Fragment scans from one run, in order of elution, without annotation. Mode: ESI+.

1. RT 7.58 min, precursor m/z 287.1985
strong (>30%): 245.0796
medium (5-30%): 83.0073 121.1134 129.0862 149.1356 161.1830 177.1594 201.0655 203.1853 228.2267 263.1295 271.2337

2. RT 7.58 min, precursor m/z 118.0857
strong (>30%): 118.0855
medium (5-30%): 118.1108

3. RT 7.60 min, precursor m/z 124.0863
strong (>30%): 124.0849
medium (5-30%): 92.5172 99.5352

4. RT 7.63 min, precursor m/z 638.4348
strong (>30%): 89.0620 90.0573 133.0874 174.1388 221.1462 251.2537 280.8547 287.1465 304.0537 308.1894 320.6858 325.6750 355.0089 362.9261 497.7668 503.3355 606.2463 636.4531

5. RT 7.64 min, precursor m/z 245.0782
strong (>30%): 245.0782
medium (5-30%): 106.1183 142.1608 162.9035 201.1751 204.0217 212.1110 212.1399 219.1521 221.1550 221.9984 222.9769 227.0595
weak (<5%): 197.8447 226.1766 242.9258

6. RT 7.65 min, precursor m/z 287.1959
strong (>30%): 80.9444 83.0095 84.0137 157.1247 163.1218 163.1497 245.0795 269.2244 276.9469 283.8219 287.1969
medium (5-30%): 184.1668 259.2543

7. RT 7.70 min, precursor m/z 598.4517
strong (>30%): 97.1006 113.0561 128.0670 151.0811 184.0482 309.2093 337.2202 372.1454 460.9417 533.3727 543.3176 573.3747 596.3550 598.4568
medium (5-30%): 133.0852 146.0989 342.8252 578.2883

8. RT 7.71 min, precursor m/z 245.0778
strong (>30%): 245.0775
medium (5-30%): 105.8503 107.9592 113.0963 177.0154 201.1657 202.9698 203.1352 204.7751 212.1401
weak (<5%): 195.1334 208.8003 209.8184 226.0333 227.1166

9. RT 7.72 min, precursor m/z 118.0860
strong (>30%): 118.0850
medium (5-30%): 99.5093 111.9659

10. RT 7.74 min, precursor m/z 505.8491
strong (>30%): 87.0548 111.1135 123.1147 165.8809 177.1113 199.1193 210.1123 215.7867 283.1953 290.7151 309.1816 351.2024 372.1994 374.2234 381.3409 400.2748 422.7928 503.3448

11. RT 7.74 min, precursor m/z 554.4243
strong (>30%): 89.0696 133.0863 243.1523 265.1617 278.1163 327.2089 327.9034 389.2312 457.6827 477.3517 493.2666 529.4869 537.4397 537.8038 539.4094 551.3737 552.0087 552.8522

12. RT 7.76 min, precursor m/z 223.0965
strong (>30%): 149.0240 177.0565
medium (5-30%): 117.9789 149.0574 150.0251 177.9716 194.2402 200.9686 201.0202 214.0118
weak (<5%): 104.8667 177.1530 177.9000 178.0531

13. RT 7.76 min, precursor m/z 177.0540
strong (>30%): 149.0232
medium (5-30%): 121.0301 135.9234 135.9489 137.1033 148.9143 149.0841 150.0786 153.9538 167.8325 171.9499 177.0525

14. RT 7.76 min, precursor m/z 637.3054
strong (>30%): 182.0874 260.9923 266.1401 297.2185 325.2124 352.3171 371.6740 415.3047 421.1877 431.0656 469.1084 525.1780 525.9337 575.6098 581.2464 581.3381 629.3813 635.4606

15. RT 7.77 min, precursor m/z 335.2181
strong (>30%): 105.8728 151.1011 183.0948 198.8585 278.8096 296.1399 317.2986 320.0632 329.9332
medium (5-30%): 114.0646 139.9815 294.1760

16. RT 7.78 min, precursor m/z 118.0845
strong (>30%): 118.0863
medium (5-30%): 83.1032 91.0543 96.0339

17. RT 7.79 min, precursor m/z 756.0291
strong (>30%): 133.0820 137.1335 144.0778 205.1051 221.1639 226.9577 283.2619 421.2446 437.2498 476.3137 504.4287 510.3666 629.3459 646.3412 677.9589 687.4386 706.4688 711.3756

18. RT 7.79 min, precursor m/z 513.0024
strong (>30%): 80.9444 133.0965 167.0349 192.0905 218.9844 232.1292 247.0300 286.1871 309.1254 320.2871 416.2570 421.2283 450.8224 457.6992 468.2691 486.2663 495.3700 510.4116

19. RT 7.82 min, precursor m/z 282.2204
strong (>30%): 282.2209
medium (5-30%): 149.0357 193.1392 210.1311 211.1399 223.9759 228.2327 242.2635 267.7970 279.9063
weak (<5%): 151.0471 151.1767 198.1863 218.8553 244.8947 256.1335 260.8962 265.2460

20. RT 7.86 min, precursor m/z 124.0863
strong (>30%): 124.0854

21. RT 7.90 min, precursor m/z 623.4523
strong (>30%): 140.0670 144.0740 149.1328 166.0884 169.9875 172.0231 177.1128 243.1439 270.2752 342.2664 366.2632 377.2070 614.9391 615.9432 617.4175 621.4122
medium (5-30%): 504.3089 608.4067

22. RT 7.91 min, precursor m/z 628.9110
strong (>30%): 133.0868 617.9207 625.9156 626.4297 628.9124
medium (5-30%): 166.0884 245.0720 263.1456 275.1472 276.1473 299.1652 322.2403 344.2517 372.7137 499.3566 515.3648 525.2823 626.0446

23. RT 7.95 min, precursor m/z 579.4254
strong (>30%): 85.0997 89.0584 113.1282 122.0648 131.0724 133.0842 144.0848 177.1129 188.1000 221.1365 221.1909 313.3055 322.2404 333.2061 417.7233 573.8925 574.3877 579.4203

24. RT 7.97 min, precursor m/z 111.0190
strong (>30%): 99.5113 100.5093 108.5176 109.0194
medium (5-30%): 109.5098
weak (<5%): 83.6660

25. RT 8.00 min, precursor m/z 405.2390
strong (>30%): 80.9498 89.0583 90.9747 95.0817 99.1151 133.0874 140.9947 151.1008 190.8911 226.9398 284.7865 312.0053 312.7678 335.7215 347.0456 361.9497
medium (5-30%): 403.2033

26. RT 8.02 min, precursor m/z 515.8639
strong (>30%): 83.0843 85.0997 144.0747 210.1184 221.1583 235.1471 244.1548 275.1407 276.1578 278.1099 283.1742 366.2595 375.1927 384.2418 395.7295 505.3817 507.3440 510.0532

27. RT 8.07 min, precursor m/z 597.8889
strong (>30%): 278.3349 586.3980 586.8967 594.9023 597.8904
medium (5-30%): 125.1278 133.0800 155.0905 226.1557 254.1326 258.1767 276.1436 335.2480 357.1771 357.2560 404.8615 551.9008 595.4053

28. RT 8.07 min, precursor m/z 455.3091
strong (>30%): 177.1253 178.1253 220.1453 245.0790 452.2993 452.7971 455.3102
medium (5-30%): 108.1410 148.9311 164.1034 216.1137 221.1420 249.9476 331.1546 367.1536 383.2271 391.2140 401.3092

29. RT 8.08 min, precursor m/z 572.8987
strong (>30%): 89.0583 97.0992 133.0876 177.1092 232.1257 437.2419 437.2749 561.9141 562.4076 564.3790 564.8917 569.3310 570.9274 572.9012
medium (5-30%): 122.0598 125.1329 140.0756 295.6781

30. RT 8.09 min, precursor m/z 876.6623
strong (>30%): 711.6941 876.6525
medium (5-30%): 113.1322 133.0878 134.0846 270.0854 299.0996 339.2422 357.3318 479.7347 505.3402 511.7106 630.7036 668.4167 830.4948 848.7034 860.6761 873.4728

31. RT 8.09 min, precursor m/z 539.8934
strong (>30%): 97.1006 117.0872 125.1335 133.0844 155.0932 177.1103 203.1397 209.1048 210.1180 221.1334 232.1384 243.1429 254.1391 266.8508 320.1841 354.7917 406.2503 417.2312

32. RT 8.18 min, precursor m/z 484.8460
strong (>30%): 97.1005 123.1146 124.1137 133.0803 148.0639 181.0907 185.8868 217.1086 218.0147 221.1403 254.1359 337.3006 340.7027 351.1966 357.7787 427.3175 468.1661 476.3182

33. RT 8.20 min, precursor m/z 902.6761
strong (>30%): 902.6740
medium (5-30%): 99.1191 109.1046 133.0829 161.1204 184.8880 239.2097 268.8291 281.0714 308.2594 339.3265 365.1377 425.8600 587.1284 599.3839 665.6289 822.3168 881.3109

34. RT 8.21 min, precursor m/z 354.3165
strong (>30%): 149.0963 313.2920 331.2998 354.3183
medium (5-30%): 77.0050 80.9481 90.9747 103.0566 114.0794 115.9621 117.0694 131.0932 167.1302 186.1743 190.9049 216.9213 284.0255 307.8581

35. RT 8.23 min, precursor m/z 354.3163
strong (>30%): 80.9463 89.0490 95.0159 95.0372 99.0657 115.9665 118.0827 131.0962 158.9695 159.1174 186.1337 222.0520 265.2266 313.2957 331.2987 332.3053 349.3199 352.3435

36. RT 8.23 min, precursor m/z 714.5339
strong (>30%): 112.1196 177.1187 216.1228 218.9229 285.8916 367.1846 471.2731 487.2715 493.3330 620.3967 620.4512 621.0456 697.6257 711.9938 712.5277 714.5410
medium (5-30%): 113.1493 655.3497

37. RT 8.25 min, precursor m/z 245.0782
strong (>30%): 245.0789
medium (5-30%): 95.9523 100.9545 120.0786 162.9039 163.1476 171.1222 179.9799 182.8584 187.1034 204.9177 212.1897

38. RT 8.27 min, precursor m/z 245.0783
strong (>30%): 245.0789
medium (5-30%): 175.9697 204.0931

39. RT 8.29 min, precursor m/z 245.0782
strong (>30%): 124.0851 245.0777
medium (5-30%): 163.9485 175.9751 180.9734 197.9879 200.9641 221.1496 226.1861

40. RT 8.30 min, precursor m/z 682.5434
strong (>30%): 133.0851 682.5427
medium (5-30%): 109.1006 177.1122 265.1643 273.2151 295.3062 312.3045 333.1772 339.3234 368.8897 372.4454 519.3400 547.8370 638.4169 665.5233 666.5206 679.4468

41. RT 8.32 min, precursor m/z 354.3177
strong (>30%): 90.9748 95.0160 97.0485 99.0632 113.0817 145.1013 147.0981 213.1144 227.0480 310.8341 313.3558 314.2875 331.3047 342.2704 349.3239 354.3163
medium (5-30%): 299.2033 308.0051

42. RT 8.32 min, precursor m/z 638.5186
strong (>30%): 621.4895 638.5217
medium (5-30%): 89.0645 110.1017 126.0259 133.0847 161.1149 165.0525 177.1102 179.1221 245.0846 249.2572 339.3286 363.8098 383.3356 601.4258 622.4989 623.5053

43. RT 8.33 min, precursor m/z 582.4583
strong (>30%): 582.4557
medium (5-30%): 89.0603 117.0932 133.1060 183.2134 196.9737 214.8360 226.9552 245.0846 263.0877 263.8719 358.7727 448.9427 476.0935 497.3554 551.2997 558.6807 580.0598

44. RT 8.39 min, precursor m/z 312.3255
strong (>30%): 312.3273
medium (5-30%): 82.9476 88.0706 95.0140 155.9982 162.9039 202.8879 215.1449 222.0166 242.8488 242.9263 245.0820 251.9100 257.1082 257.1560 261.0408

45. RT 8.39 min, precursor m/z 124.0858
strong (>30%): 124.0850
medium (5-30%): 123.0914 124.0366 124.1139

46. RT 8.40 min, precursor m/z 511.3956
strong (>30%): 511.3953
medium (5-30%): 93.0304 121.1047 136.0905 137.0582 181.1954 203.1400 215.0341 263.2070 298.6738 342.6971 454.2643 509.3284
weak (<5%): 150.0659 217.1588 227.0450 307.1995 435.2160

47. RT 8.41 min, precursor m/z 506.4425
strong (>30%): 89.0597 95.0830 109.0986 133.0838 163.0716 163.1107 219.1793 233.9691 239.1478 295.0912 310.7924 389.8520 437.2927 462.6904 468.2061 470.8554 489.4143 490.4127

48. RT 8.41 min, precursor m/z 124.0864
strong (>30%): 124.0869
medium (5-30%): 123.0929 124.0387 124.5862

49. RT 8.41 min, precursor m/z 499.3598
strong (>30%): 151.0156 325.8481 499.3624
medium (5-30%): 153.1437 169.1283 187.0764 226.9524 232.1330 293.1955 311.9500 321.1070 343.2682 355.2009 398.2617 415.0302 419.2286 496.3189 497.8215

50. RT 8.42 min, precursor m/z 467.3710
strong (>30%): 467.3702
medium (5-30%): 137.0781 137.1479 245.0820 389.7146
weak (<5%): 171.8670 177.1058 248.9405 263.9271 265.7939 284.8107 287.1844 297.2603 303.8293 312.2345 312.8425 335.1617 434.2963

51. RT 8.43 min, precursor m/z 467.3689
strong (>30%): 467.3696
medium (5-30%): 85.0979 107.0812 169.1773 186.0932 215.1421 245.0780 263.0909 284.8121 293.8048 315.1496 325.2416 331.1878 332.8143 439.8485 443.7220 451.7778 465.1863

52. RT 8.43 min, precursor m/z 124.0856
strong (>30%): 124.0863
medium (5-30%): 82.0610

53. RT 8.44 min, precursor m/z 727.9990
strong (>30%): 155.1007 166.0834 173.1384 188.9981 262.9136 330.7032 386.1197 408.2375 629.7612 639.3665 717.4985 719.5822 722.8068 724.9807 725.5438 726.0053 726.1995 727.9939

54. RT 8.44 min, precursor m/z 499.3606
strong (>30%): 89.0547 183.1219 185.8871 189.1539 190.8996 190.9326 205.1027 239.9885 241.1541 245.0753 262.9200 317.1715 380.0768 415.7226 482.1639 496.3272 497.3795 499.3581

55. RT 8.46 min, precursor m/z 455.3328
strong (>30%): 455.3327
medium (5-30%): 103.0485 109.1171 173.0990 184.8881 229.1676 277.9075 297.6918 301.2146 321.2453 339.0484 356.1713 382.2578 390.2910 433.2396 437.3417 452.4791 453.2576

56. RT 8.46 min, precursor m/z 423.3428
strong (>30%): 159.0045 219.1773 226.9520 243.2454 354.3203 361.8176 423.3439
medium (5-30%): 162.9037 163.1195 174.9874 220.9425 221.1908 238.1225 284.8102 285.1895 341.2447 376.1451 383.0472

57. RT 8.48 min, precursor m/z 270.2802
strong (>30%): 270.2819
medium (5-30%): 132.9891 184.8884 255.1549

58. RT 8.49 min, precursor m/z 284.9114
strong (>30%): 101.0804 113.1325 117.0869 194.8618 222.1027 222.8767 233.8990 234.2184 235.8979 238.8075 238.8813 238.9212 245.0823 247.2339 261.8922 262.8912 279.9046 283.2627

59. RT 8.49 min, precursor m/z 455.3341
strong (>30%): 455.3362
medium (5-30%): 163.1096 177.1084 217.1590 231.0468 245.0817 267.0821 309.1192 359.8394 361.8144 364.8877 366.3817 381.2718 411.2196 411.3204 433.7370 439.3611 453.4953

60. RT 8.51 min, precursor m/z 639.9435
strong (>30%): 133.0849 177.1132 628.9489 631.9285 632.4254 637.4788 639.9430
medium (5-30%): 117.0956 175.1297 188.1111 221.1416 298.1591 362.2193 400.3115 487.8781 494.2926 629.4528 637.9710

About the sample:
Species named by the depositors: Homo sapiens
Instrument: maXis
Preparation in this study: Products extracted in 50:50 ethanol/water, dried, resuspended with internal standards (fluconazole, amitriptyline); UPLC C18 column, maXis Q-TOF, positive ESI, data-dependent MS/MS, m/z 80-2000.
Sample: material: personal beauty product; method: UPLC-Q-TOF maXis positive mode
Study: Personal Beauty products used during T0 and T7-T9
